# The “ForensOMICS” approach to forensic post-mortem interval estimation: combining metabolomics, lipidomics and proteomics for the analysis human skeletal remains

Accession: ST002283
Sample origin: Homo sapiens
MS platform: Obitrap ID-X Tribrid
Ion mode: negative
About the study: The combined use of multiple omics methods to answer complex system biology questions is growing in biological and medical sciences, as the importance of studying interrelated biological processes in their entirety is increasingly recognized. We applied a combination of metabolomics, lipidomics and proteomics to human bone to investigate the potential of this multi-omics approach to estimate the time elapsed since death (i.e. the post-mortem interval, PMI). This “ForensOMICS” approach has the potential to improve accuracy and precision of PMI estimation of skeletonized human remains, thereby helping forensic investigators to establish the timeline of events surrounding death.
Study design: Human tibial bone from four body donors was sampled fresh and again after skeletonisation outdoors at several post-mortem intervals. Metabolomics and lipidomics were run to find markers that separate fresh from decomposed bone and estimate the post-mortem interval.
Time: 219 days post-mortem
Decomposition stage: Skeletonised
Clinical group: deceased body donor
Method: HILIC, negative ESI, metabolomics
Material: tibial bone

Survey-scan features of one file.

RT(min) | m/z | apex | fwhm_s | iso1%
6.32 | 598.503 | 5.6e4 | 6 | -
6.32 | 726.548 | 5.2e4 | 5 | 46
6.32 | 976.515 | 3.0e4 | 6 | -
6.33 | 1143.683 | 1.3e5 | 7 | 64
6.33 | 789.545 | 8.8e4 | 5 | 47
6.33 | 648.493 | 7.9e4 | 6 | 35
6.33 | 760.599 | 7.6e4 | 8 | -
6.33 | 935.591 | 6.2e4 | 9 | -
6.33 | 820.516 | 3.5e4 | 7 | -
6.33 | 444.889 | 3.3e4 | 10 | -
6.34 | 646.514 | 5.0e4 | 6 | -
6.35 | 561.447 | 9.7e4 | 12 | -
6.35 | 495.323 | 3.1e4 | 7 | -
6.35 | 682.490 | 2.9e4 | 6 | -
6.36 | 1059.565 | 6.6e4 | 6 | 51
6.37 | 775.591 | 8.5e4 | 6 | 65
6.37 | 1127.552 | 3.0e4 | 6 | 74
6.37 | 981.549 | 2.9e4 | 5 | -
6.38 | 688.489 | 1.6e5 | 6 | 40
6.38 | 607.455 | 1.4e5 | 6 | 33
6.38 | 913.562 | 9.5e4 | 6 | 50
6.38 | 708.551 | 8.6e4 | 6 | 47
6.38 | 589.477 | 5.5e4 | 5 | -
6.38 | 629.435 | 3.9e4 | 6 | -
6.38 | 597.427 | 3.7e4 | 6 | -
6.38 | 625.422 | 3.3e4 | 6 | -
6.38 | 1171.737 | 3.2e4 | 3 | -
6.38 | 945.595 | 3.1e4 | 5 | 74
6.38 | 974.599 | 3.0e4 | 5 | -
6.39 | 831.618 | 1.6e5 | 10 | -
6.39 | 572.487 | 1.4e5 | 6 | 49
6.39 | 906.612 | 1.3e5 | 6 | 50
6.39 | 772.374 | 9.1e4 | 59 | -
6.39 | 821.589 | 8.4e4 | 6 | -
6.39 | 596.487 | 6.0e4 | 4 | -
6.39 | 825.734 | 5.5e4 | 9 | -
6.39 | 940.822 | 4.5e4 | 11 | 37
6.39 | 678.511 | 4.2e4 | 11 | 51
6.39 | 612.389 | 3.0e4 | 20 | -
6.39 | 897.773 | 2.7e4 | 10 | -
6.40 | 562.456 | 9.7e4 | 6 | 43
6.40 | 742.500 | 3.0e4 | 12 | -
6.41 | 674.474 | 1.4e5 | 6 | 39
6.42 | 805.665 | 1.2e5 | 5 | 54
6.42 | 603.493 | 8.0e4 | 6 | 43
6.42 | 1186.782 | 7.5e4 | 6 | 89
6.42 | 1196.811 | 3.9e4 | 6 | 76
6.42 | 1150.806 | 3.9e4 | 4 | 62
6.42 | 1135.712 | 3.7e4 | 6 | 109
6.42 | 1170.796 | 3.3e4 | 8 | -
6.42 | 826.737 | 2.9e4 | 11 | -
6.43 | 576.474 | 1.4e5 | 6 | 38
6.43 | 1109.698 | 1.3e5 | 5 | 75
6.43 | 700.486 | 8.7e4 | 8 | 45
6.43 | 832.622 | 8.3e4 | 8 | 36
6.43 | 606.471 | 7.3e4 | 10 | -
6.43 | 1160.767 | 7.1e4 | 6 | 91
6.43 | 1041.706 | 5.6e4 | 4 | 83
6.43 | 939.820 | 5.0e4 | 12 | -
6.43 | 654.490 | 4.5e4 | 4 | -
6.43 | 601.376 | 2.7e4 | 36 | -
6.44 | 884.540 | 1.4e5 | 6 | -
6.44 | 687.539 | 8.9e4 | 6 | 48
6.44 | 805.521 | 7.2e4 | 6 | -
6.44 | 1119.727 | 6.9e4 | 6 | 90
6.44 | 1051.734 | 6.6e4 | 6 | 63
6.44 | 873.508 | 6.0e4 | 6 | -
6.44 | 657.555 | 5.9e4 | 6 | 53
6.44 | 1087.498 | 5.6e4 | 6 | 44
6.44 | 766.577 | 5.0e4 | 8 | 33
6.44 | 647.525 | 3.3e4 | 6 | -
6.44 | 744.620 | 3.2e4 | 14 | -
6.44 | 867.512 | 3.2e4 | 6 | -
6.44 | 1009.482 | 3.1e4 | 5 | -
6.44 | 732.560 | 2.9e4 | 5 | -
6.44 | 832.538 | 2.7e4 | 5 | -
6.45 | 951.524 | 1.4e5 | 6 | 55
6.45 | 877.519 | 3.8e4 | 6 | -
6.45 | 945.507 | 3.7e4 | 7 | 47
6.46 | 737.535 | 1.1e5 | 6 | 52
6.46 | 799.526 | 5.6e4 | 7 | 41
6.46 | 794.552 | 4.4e4 | 6 | -
6.46 | 807.520 | 3.5e4 | 5 | -
6.47 | 639.428 | 1.6e5 | 5 | 41
6.47 | 589.445 | 1.2e5 | 8 | 39
6.47 | 765.573 | 9.2e4 | 8 | -
6.47 | 1019.511 | 9.1e4 | 5 | 48
6.47 | 761.530 | 8.4e4 | 8 | -
6.47 | 714.505 | 4.6e4 | 4 | -
6.47 | 885.543 | 4.3e4 | 6 | -
6.47 | 941.495 | 3.8e4 | 6 | -
6.47 | 1013.493 | 3.7e4 | 5 | 54
6.47 | 806.524 | 3.4e4 | 5 | -
6.47 | 417.285 | 2.9e4 | 64 | -
6.48 | 680.556 | 7.8e4 | 6 | 51
6.48 | 743.617 | 6.3e4 | 18 | -
6.48 | 578.365 | 6.1e4 | 5 | 44
6.48 | 847.558 | 4.8e4 | 6 | 48
6.48 | 607.493 | 3.8e4 | 5 | 61
6.48 | 512.175 | 3.3e4 | 10 | -
6.48 | 716.520 | 2.8e4 | 6 | -
6.49 | 601.521 | 3.9e4 | 5 | 58
6.49 | 814.597 | 3.7e4 | 8 | -
6.49 | 820.530 | 2.7e4 | 5 | -
6.50 | 776.542 | 7.1e4 | 6 | -
6.51 | 913.624 | 7.2e4 | 13 | -
6.52 | 863.644 | 1.5e5 | 7 | 42
6.52 | 1067.795 | 8.8e4 | 6 | 52
6.52 | 481.461 | 6.9e4 | 8 | 46
6.52 | 853.538 | 6.7e4 | 7 | 65
6.52 | 931.602 | 5.6e4 | 8 | 61
6.52 | 985.684 | 3.9e4 | 8 | 77
6.52 | 927.643 | 3.7e4 | 7 | -
6.52 | 856.540 | 3.1e4 | 8 | -
6.53 | 664.477 | 4.2e4 | 7 | -
6.53 | 885.595 | 4.1e4 | 8 | -
6.53 | 826.291 | 2.9e4 | 4 | -
6.53 | 813.027 | 2.7e4 | 4 | -
6.54 | 937.605 | 1.2e5 | 8 | 58
6.54 | 520.480 | 7.6e4 | 24 | -
6.54 | 838.549 | 5.4e4 | 6 | -
6.54 | 855.537 | 5.2e4 | 9 | -
6.54 | 955.592 | 3.9e4 | 4 | -
6.54 | 773.531 | 3.6e4 | 4 | -
6.54 | 828.541 | 2.7e4 | 4 | -
6.54 | 777.545 | 2.7e4 | 6 | -
6.55 | 760.555 | 1.2e5 | 6 | 44
6.55 | 914.628 | 4.6e4 | 14 | -
6.55 | 469.127 | 4.1e4 | 20 | -
6.55 | 919.542 | 3.4e4 | 5 | 48
6.55 | 750.528 | 3.3e4 | 8 | -
6.56 | 802.557 | 1.4e5 | 7 | 47
6.56 | 832.609 | 7.8e4 | 4 | 44
6.56 | 645.528 | 3.1e4 | 7 | -
6.56 | 886.600 | 3.0e4 | 7 | -
6.58 | 907.579 | 1.5e5 | 5 | 69
6.59 | 659.511 | 1.4e5 | 7 | 36
6.59 | 773.577 | 1.4e5 | 6 | 52
6.59 | 861.589 | 1.3e5 | 6 | 47
6.59 | 588.473 | 5.4e4 | 6 | 41
6.59 | 663.513 | 4.8e4 | 6 | -
6.59 | 841.565 | 3.3e4 | 8 | 60
6.59 | 1157.699 | 3.3e4 | 6 | 52
6.59 | 630.529 | 3.1e4 | 4 | -
6.59 | 787.545 | 2.9e4 | 4 | -
6.60 | 661.467 | 9.7e4 | 6 | 64
6.60 | 598.502 | 8.3e4 | 5 | -
6.60 | 777.574 | 8.0e4 | 5 | 51
6.60 | 641.513 | 6.9e4 | 6 | 53
6.60 | 949.606 | 4.9e4 | 15 | 76
6.60 | 874.713 | 4.1e4 | 12 | -
6.62 | 662.510 | 1.1e5 | 6 | -
6.64 | 602.489 | 4.8e4 | 8 | -
6.64 | 588.835 | 3.0e4 | 17 | -
6.64 | 726.498 | 2.7e4 | 7 | -
6.65 | 835.606 | 1.5e5 | 7 | -
6.65 | 959.610 | 4.6e4 | 9 | 85
6.65 | 862.625 | 2.7e4 | 5 | -
6.66 | 377.242 | 2.9e4 | 4 | -
6.66 | 629.509 | 3.8e4 | 9 | -
6.66 | 776.586 | 3.2e4 | 6 | -
6.66 | 749.531 | 2.9e4 | 7 | -
6.67 | 612.518 | 8.2e4 | 7 | 49
6.67 | 578.365 | 7.3e4 | 5 | 41
6.68 | 781.558 | 5.7e4 | 7 | 46
6.68 | 367.356 | 3.9e4 | 5 | -
6.68 | 518.300 | 2.9e4 | 31 | -
6.69 | 756.476 | 1.3e5 | 5 | 43
6.69 | 786.571 | 1.3e5 | 5 | 47
6.69 | 824.463 | 4.9e4 | 7 | -
6.70 | 698.505 | 7.8e4 | 6 | 56
6.70 | 892.451 | 4.0e4 | 5 | -
6.72 | 702.505 | 4.8e4 | 5 | 43
6.72 | 723.525 | 4.7e4 | 6 | 42
6.72 | 774.523 | 3.2e4 | 4 | -
6.73 | 481.461 | 1.3e5 | 6 | 32
6.73 | 820.512 | 7.6e4 | 5 | 58
6.73 | 494.464 | 4.9e4 | 5 | -
6.73 | 751.407 | 3.7e4 | 7 | -
6.73 | 571.494 | 3.2e4 | 6 | -
6.73 | 700.593 | 2.7e4 | 14 | -
6.74 | 679.560 | 1.1e5 | 5 | 55
6.74 | 782.492 | 9.4e4 | 5 | 54
6.74 | 909.514 | 3.6e4 | 6 | -
6.75 | 581.524 | 1.0e5 | 5 | 40
6.75 | 741.601 | 5.1e4 | 14 | 58
6.76 | 683.311 | 2.9e4 | 14 | -
6.77 | 622.464 | 1.2e5 | 5 | 28
6.77 | 773.539 | 1.1e5 | 6 | -
6.77 | 613.477 | 1.0e5 | 5 | 38
6.77 | 761.531 | 7.4e4 | 7 | 63
6.77 | 716.511 | 7.1e4 | 6 | 30
6.77 | 695.501 | 4.8e4 | 5 | -
6.77 | 850.478 | 4.6e4 | 6 | 52
6.77 | 841.526 | 4.2e4 | 5 | 69
6.77 | 710.464 | 4.2e4 | 6 | -
6.77 | 664.475 | 4.2e4 | 6 | 53
6.77 | 728.520 | 2.9e4 | 7 | -
6.77 | 550.481 | 2.8e4 | 4 | -
6.78 | 495.476 | 9.1e4 | 6 | 39
